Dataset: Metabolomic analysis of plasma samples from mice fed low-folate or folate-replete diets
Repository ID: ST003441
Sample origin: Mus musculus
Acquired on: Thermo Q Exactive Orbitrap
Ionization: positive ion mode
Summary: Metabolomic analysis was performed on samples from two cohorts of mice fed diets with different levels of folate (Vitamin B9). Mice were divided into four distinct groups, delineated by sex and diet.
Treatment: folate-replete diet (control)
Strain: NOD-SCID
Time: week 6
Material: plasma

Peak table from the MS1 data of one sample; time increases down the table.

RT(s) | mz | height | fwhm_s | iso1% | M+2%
560 | 358.164 | 7.3e5 | 15 | - | -
560 | 803.171 | 6.8e5 | 8 | - | -
560 | 750.345 | 6.6e5 | 13 | - | -
560 | 822.907 | 5.8e5 | 9 | - | -
560 | 316.055 | 3.4e5 | 5 | - | -
561 | 130.012 | 1.0e6 | 14 | - | -
561 | 750.249 | 1.0e6 | 9 | - | -
561 | 716.330 | 7.6e5 | 12 | - | -
561 | 744.583 | 6.2e5 | 8 | - | -
561 | 130.040 | 3.5e5 | 6 | - | -
561 | 343.164 | 3.1e5 | 8 | - | -
562 | 293.145 | 9.1e5 | 9 | - | -
562 | 130.058 | 5.8e5 | 10 | - | -
562 | 177.123 | 5.6e5 | 12 | - | -
562 | 225.054 | 4.2e5 | 16 | - | -
562 | 749.541 | 3.3e5 | 8 | - | -
563 | 169.986 | 9.3e5 | 24 | - | -
563 | 173.092 | 8.0e5 | 10 | - | -
563 | 392.287 | 4.1e5 | 536 | - | -
563 | 743.592 | 3.9e5 | 10 | - | -
563 | 420.015 | 3.3e5 | 19 | - | -
564 | 522.120 | 7.6e5 | 5 | - | -
564 | 165.114 | 3.8e5 | 93 | - | -
564 | 647.133 | 3.7e5 | 8 | - | -
564 | 970.699 | 3.2e5 | 19 | - | -
564 | 829.014 | 2.8e5 | 17 | - | -
567 | 716.421 | 7.2e5 | 7 | - | -
567 | 775.072 | 5.7e5 | 9 | - | -
567 | 795.057 | 4.9e5 | 8 | - | -
567 | 968.361 | 2.9e5 | 18 | - | -
567 | 105.954 | 2.0e5 | 73 | - | -
568 | 167.048 | 6.8e5 | 12 | - | -
568 | 108.011 | 6.3e5 | 10 | - | -
568 | 127.021 | 3.6e5 | 6 | - | -
568 | 861.059 | 2.5e5 | 18 | - | -
569 | 501.066 | 6.7e5 | 10 | - | -
569 | 338.155 | 4.4e5 | 9 | - | -
569 | 626.079 | 4.4e5 | 7 | - | -
569 | 360.150 | 3.2e5 | 12 | - | -
570 | 126.103 | 9.5e5 | 43 | - | -
570 | 87.055 | 7.3e5 | 12 | - | -
570 | 376.051 | 3.6e5 | 9 | - | -
570 | 714.422 | 3.1e5 | 9 | - | -
570 | 648.062 | 2.8e5 | 6 | - | -
570 | 132.066 | 2.5e5 | 8 | - | -
570 | 873.426 | 2.2e5 | 11 | - | -
570 | 508.105 | 2.0e5 | 7 | - | -
571 | 398.032 | 8.3e5 | 16 | - | -
571 | 273.018 | 4.1e5 | 15 | - | -
571 | 853.307 | 3.3e5 | 8 | - | -
571 | 116.034 | 3.0e5 | 11 | - | -
571 | 803.469 | 2.7e5 | 10 | - | -
573 | 365.105 | 8.7e5 | 30 | - | -
573 | 744.632 | 6.5e5 | 6 | - | -
573 | 219.134 | 4.2e5 | 14 | - | -
573 | 968.806 | 3.9e5 | 11 | - | -
573 | 743.843 | 3.6e5 | 9 | - | -
573 | 268.103 | 3.5e5 | 8 | - | -
573 | 873.526 | 2.3e5 | 9 | - | -
573 | 84.285 | 1.6e5 | 21 | - | -
574 | 295.095 | 5.0e5 | 11 | - | -
574 | 646.863 | 2.6e5 | 12 | - | -
574 | 676.357 | 2.0e5 | 13 | - | -
574 | 398.020 | 1.5e5 | 5 | - | -
574 | 679.838 | 1.4e5 | 7 | - | -
575 | 148.004 | 1.0e6 | 20 | - | -
575 | 212.087 | 5.2e5 | 75 | - | -
575 | 781.763 | 3.2e5 | 9 | - | -
575 | 288.119 | 2.2e5 | 9 | - | -
575 | 290.085 | 2.1e5 | 11 | - | -
576 | 781.912 | 5.1e5 | 5 | - | -
576 | 242.125 | 4.2e5 | 20 | - | -
576 | 787.711 | 3.4e5 | 13 | - | -
576 | 148.133 | 2.9e5 | 9 | - | -
576 | 484.106 | 2.2e5 | 7 | - | -
576 | 234.145 | 2.1e5 | 6 | - | -
576 | 295.113 | 1.6e5 | 5 | - | -
577 | 226.116 | 3.8e5 | 8 | - | -
577 | 316.982 | 2.1e5 | 11 | - | -
577 | 385.003 | 1.8e5 | 19 | - | -
577 | 185.032 | 1.7e5 | 11 | - | -
578 | 853.495 | 3.4e5 | 20 | - | -
578 | 236.073 | 2.8e5 | 22 | - | -
578 | 100.076 | 2.2e5 | 12 | - | -
578 | 147.082 | 1.8e5 | 8 | - | -
578 | 139.050 | 1.5e5 | 16 | - | -
578 | 281.030 | 1.4e5 | 12 | - | -
578 | 210.088 | 1.2e5 | 6 | - | -
580 | 190.071 | 4.4e5 | 8 | - | -
580 | 708.229 | 3.9e5 | 9 | - | -
580 | 212.053 | 3.2e5 | 7 | - | -
580 | 307.026 | 3.1e5 | 19 | - | -
580 | 759.110 | 2.0e5 | 8 | - | -
580 | 203.114 | 1.9e5 | 7 | - | -
580 | 178.059 | 1.9e5 | 12 | - | -
580 | 213.123 | 1.8e5 | 12 | - | -
580 | 618.180 | 1.7e5 | 8 | - | -
581 | 168.044 | 2.4e5 | 11 | - | -
581 | 743.792 | 2.3e5 | 7 | - | -
581 | 290.269 | 1.2e5 | 8 | - | -
582 | 202.071 | 2.8e5 | 12 | - | -
582 | 261.156 | 2.2e5 | 13 | - | -
582 | 679.922 | 2.0e5 | 12 | - | -
582 | 260.074 | 1.8e5 | 14 | - | -
582 | 191.040 | 1.6e5 | 8 | - | -
583 | 744.727 | 7.2e5 | 13 | - | -
583 | 241.079 | 6.8e5 | 11 | - | -
583 | 822.960 | 4.8e5 | 7 | - | -
583 | 822.802 | 2.5e5 | 18 | - | -
583 | 781.863 | 2.2e5 | 11 | - | -
583 | 826.325 | 2.0e5 | 13 | - | -
583 | 156.066 | 1.6e5 | 9 | - | -
584 | 898.917 | 1.0e6 | 14 | 52 | -
584 | 599.614 | 1.0e6 | 19 | 89 | -
584 | 245.161 | 9.8e5 | 26 | - | -
584 | 685.141 | 2.9e5 | 16 | - | -
584 | 244.079 | 2.3e5 | 9 | - | -
584 | 255.134 | 1.7e5 | 7 | - | -
584 | 128.071 | 1.2e5 | 7 | - | -
586 | 676.129 | 5.5e5 | 8 | - | -
586 | 606.942 | 4.6e5 | 14 | 92 | -
586 | 750.583 | 3.7e5 | 21 | - | -
586 | 743.692 | 3.5e5 | 8 | - | -
586 | 900.421 | 2.1e5 | 15 | - | -
587 | 853.558 | 4.5e5 | 8 | - | -
587 | 150.014 | 3.9e5 | 13 | - | -
587 | 750.296 | 3.8e5 | 18 | - | -
587 | 875.180 | 3.4e5 | 14 | - | -
587 | 79.043 | 3.2e5 | 8 | - | -
587 | 679.880 | 2.3e5 | 8 | - | -
587 | 365.207 | 2.3e5 | 73 | - | -
587 | 445.164 | 2.2e5 | 12 | - | -
587 | 780.551 | 2.0e5 | 22 | - | -
587 | 170.129 | 1.7e5 | 12 | - | -
587 | 332.038 | 1.6e5 | 6 | - | -
588 | 744.630 | 4.8e5 | 13 | - | -
588 | 103.955 | 3.7e5 | 94 | - | -
588 | 150.076 | 3.0e5 | 9 | - | -
588 | 270.064 | 2.1e5 | 8 | - | -
588 | 600.617 | 2.0e5 | 13 | - | -
588 | 92.046 | 1.8e5 | 8 | - | -
588 | 456.249 | 1.7e5 | 6 | - | -
589 | 899.418 | 9.3e5 | 19 | - | -
589 | 212.106 | 5.3e5 | 26 | - | -
589 | 329.148 | 4.4e5 | 8 | - | -
589 | 310.056 | 4.0e5 | 11 | - | -
589 | 708.181 | 2.9e5 | 13 | - | -
589 | 787.863 | 2.9e5 | 8 | - | -
589 | 212.013 | 2.1e5 | 40 | - | -
590 | 750.535 | 5.1e5 | 21 | - | -
590 | 216.063 | 4.9e5 | 8 | - | -
590 | 744.584 | 3.8e5 | 33 | - | -
590 | 166.098 | 3.6e5 | 116 | - | -
590 | 716.331 | 3.5e5 | 24 | - | -
590 | 384.115 | 3.3e5 | 8 | - | -
590 | 716.376 | 3.0e5 | 16 | - | -
590 | 238.045 | 2.3e5 | 7 | - | -
590 | 423.183 | 2.1e5 | 26 | - | -
590 | 369.351 | 1.7e5 | 15 | - | -
591 | 212.106 | 5.4e5 | 52 | - | -
591 | 213.094 | 3.8e5 | 97 | - | -
591 | 873.428 | 2.9e5 | 20 | - | -
591 | 970.475 | 2.3e5 | 25 | - | -
591 | 212.177 | 2.2e5 | 24 | - | -
591 | 212.082 | 2.1e5 | 27 | - | -
591 | 327.008 | 2.0e5 | 27 | - | -
593 | 181.058 | 3.9e5 | 15 | - | -
593 | 420.319 | 2.7e5 | 83 | - | -
593 | 708.324 | 2.5e5 | 12 | - | -
593 | 215.094 | 2.5e5 | 81 | - | -
593 | 809.584 | 2.1e5 | 71 | - | -
594 | 149.057 | 1.0e6 | 12 | - | -
594 | 89.055 | 7.7e5 | 11 | - | -
594 | 787.763 | 5.1e5 | 16 | - | -
594 | 131.047 | 4.8e5 | 12 | - | -
594 | 744.489 | 4.2e5 | 15 | - | -
594 | 168.069 | 3.7e5 | 12 | - | -
594 | 787.913 | 3.7e5 | 18 | - | -
594 | 781.911 | 3.6e5 | 9 | - | -
594 | 826.378 | 2.4e5 | 7 | - | -
594 | 744.343 | 2.1e5 | 15 | - | -
595 | 177.100 | 1.0e6 | 13 | - | -
595 | 159.069 | 8.7e5 | 6 | - | -
595 | 759.156 | 5.2e5 | 13 | - | -
595 | 158.093 | 4.4e5 | 13 | - | -
595 | 791.270 | 4.3e5 | 14 | 57 | -
595 | 192.168 | 2.8e5 | 40 | - | -
595 | 189.113 | 2.7e5 | 81 | - | -
595 | 152.128 | 2.7e5 | 34 | - | -
595 | 716.422 | 2.6e5 | 14 | - | -
595 | 685.055 | 2.4e5 | 5 | - | -
595 | 290.269 | 1.8e5 | 47 | - | -
596 | 387.190 | 1.0e6 | 12 | - | -
596 | 141.066 | 1.0e6 | 13 | - | -
596 | 130.098 | 7.8e5 | 13 | - | -
596 | 409.172 | 5.2e5 | 13 | - | -
596 | 107.065 | 4.1e5 | 11 | - | -
596 | 228.196 | 4.0e5 | 233 | - | -
596 | 968.807 | 3.2e5 | 9 | - | -
596 | 194.118 | 3.1e5 | 107 | - | -
